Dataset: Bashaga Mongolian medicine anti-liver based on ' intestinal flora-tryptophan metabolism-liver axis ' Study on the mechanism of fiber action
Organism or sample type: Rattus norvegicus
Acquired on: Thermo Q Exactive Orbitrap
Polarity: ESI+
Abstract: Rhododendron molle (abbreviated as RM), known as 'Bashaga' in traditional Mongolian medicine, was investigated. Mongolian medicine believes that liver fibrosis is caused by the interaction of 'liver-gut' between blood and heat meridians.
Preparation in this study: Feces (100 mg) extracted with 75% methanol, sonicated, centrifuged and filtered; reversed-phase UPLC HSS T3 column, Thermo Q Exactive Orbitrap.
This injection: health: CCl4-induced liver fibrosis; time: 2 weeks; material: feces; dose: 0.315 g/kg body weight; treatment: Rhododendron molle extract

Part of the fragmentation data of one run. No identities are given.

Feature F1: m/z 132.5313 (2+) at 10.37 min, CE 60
strong (>30%): 89.0025 98.0077 100.5104 117.9597
medium (5-30%): 88.0048 97.0100 109.5155 115.9643 118.9677 135.9701

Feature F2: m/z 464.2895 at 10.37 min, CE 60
strong (>30%): 315.2292 464.2888
medium (5-30%): 55.0550 81.0705 172.0499
weak (<5%): 89.0599 105.0702 113.1462 314.0905 399.1061

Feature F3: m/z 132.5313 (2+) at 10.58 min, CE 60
strong (>30%): 89.0025 98.0077 100.5104 117.9598
medium (5-30%): 88.0049 97.0100 109.5156 115.9643 118.9677 135.9702

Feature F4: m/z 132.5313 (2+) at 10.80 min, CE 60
strong (>30%): 89.0025 98.0077 100.5104 117.9597
medium (5-30%): 88.0047 97.0100 109.5155 115.9643 118.9676 135.9701

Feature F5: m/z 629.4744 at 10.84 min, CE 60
strong (>30%): 629.4748
weak (<5%): 50.6056 51.4158 54.1760 92.3054 97.3623 140.5990 181.8730 225.5326

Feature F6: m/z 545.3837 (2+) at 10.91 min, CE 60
strong (>30%): 87.0445 89.0603 91.0548 92.3064 95.0494 121.0650 133.0860 146.0962 545.3830
medium (5-30%): 200.2372

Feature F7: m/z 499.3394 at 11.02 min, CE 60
strong (>30%): 499.3363
weak (<5%): 264.0941 331.7617 471.0031 481.3237

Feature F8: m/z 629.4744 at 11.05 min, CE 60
strong (>30%): 629.4758
weak (<5%): 67.0548 69.9416 79.0546

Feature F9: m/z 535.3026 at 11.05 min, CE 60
strong (>30%): 535.3014
medium (5-30%): 520.8528
weak (<5%): 67.0549 90.8650 91.0543 149.1534 305.8418 328.3972 396.4742

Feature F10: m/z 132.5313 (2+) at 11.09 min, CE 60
strong (>30%): 89.0025 98.0077 100.5104 117.9598
medium (5-30%): 88.0048 97.0100 109.5155 115.9644 118.9676 135.9702

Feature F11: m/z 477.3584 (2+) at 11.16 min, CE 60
strong (>30%): 73.0291 89.0603 133.0859
medium (5-30%): 71.0864 85.1019 87.0446 124.0808 177.1123
weak (<5%): 69.0707 155.0988

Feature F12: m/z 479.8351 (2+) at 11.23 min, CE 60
strong (>30%): 89.0601
medium (5-30%): 69.0707 71.0863 85.1018 92.3034 117.9279 133.0859 165.0906 613.3400 657.3674

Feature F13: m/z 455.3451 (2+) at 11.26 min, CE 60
strong (>30%): 73.0292 89.0602 92.3040 133.0859 455.3506
medium (5-30%): 71.0863 85.1018 87.0447 91.0547 177.1119

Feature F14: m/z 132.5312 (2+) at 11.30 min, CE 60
strong (>30%): 89.0025 98.0077 100.5104 117.9598
medium (5-30%): 88.0048 97.0100 109.5157 115.9644 118.9677 135.9701

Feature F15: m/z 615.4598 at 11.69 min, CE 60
strong (>30%): 615.4581
medium (5-30%): 81.0704 107.9672 288.8806 450.0627 597.4462 605.7241
weak (<5%): 68.0312 82.0590 197.8097

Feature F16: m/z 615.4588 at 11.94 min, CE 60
strong (>30%): 337.2344 615.4579
medium (5-30%): 81.0707
weak (<5%): 67.0549 423.4864

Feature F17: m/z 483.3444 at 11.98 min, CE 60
strong (>30%): 483.3420
weak (<5%): 59.0497 67.0550 78.9072 87.0444 89.0600 200.2410 297.2632 316.2287 319.2323

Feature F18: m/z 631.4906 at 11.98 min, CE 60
strong (>30%): 631.4935
medium (5-30%): 55.0552 59.0499 91.0546 117.8660 146.0963 351.2508
weak (<5%): 102.0144

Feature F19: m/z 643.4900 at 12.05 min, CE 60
strong (>30%): 643.4919
medium (5-30%): 59.0497 95.0859 96.8531 432.1281 492.1024 572.3201
weak (<5%): 128.1519 427.8524 594.7429

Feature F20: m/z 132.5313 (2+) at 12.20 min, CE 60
strong (>30%): 89.0025 98.0077 100.5104 117.9598
medium (5-30%): 88.0048 97.0100 109.5157 115.9644 118.9677 135.9701

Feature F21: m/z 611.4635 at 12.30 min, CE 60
strong (>30%): 611.4611
medium (5-30%): 79.0553 161.8149 345.9279

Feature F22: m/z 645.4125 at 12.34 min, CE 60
strong (>30%): 57.0707 59.0499 87.0447 89.0603 245.8034 327.2303 341.1685 361.4391 492.6909 511.1315

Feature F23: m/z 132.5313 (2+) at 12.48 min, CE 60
strong (>30%): 89.0025 98.0077 100.5104 117.9598
medium (5-30%): 59.9311 88.0048 97.0101 115.9643 118.9676 135.9702

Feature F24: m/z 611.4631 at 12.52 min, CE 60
strong (>30%): 55.9654 98.0871 249.1056 258.0641 611.4596

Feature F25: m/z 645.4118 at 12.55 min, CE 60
strong (>30%): 645.4133
medium (5-30%): 73.0288 87.0445 89.0604 239.8121 303.0441 327.2261 343.9490 441.9662 531.3956

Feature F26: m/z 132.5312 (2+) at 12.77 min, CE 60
strong (>30%): 89.0025 98.0077 100.5104 117.9598
medium (5-30%): 88.0048 97.0100 109.5156 115.9643 118.9678 135.9701

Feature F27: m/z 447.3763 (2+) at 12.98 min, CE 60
strong (>30%): 107.9672 165.0910 166.0944 429.3679
medium (5-30%): 67.0551 109.1016 121.0650 136.0886 137.0967 164.0832
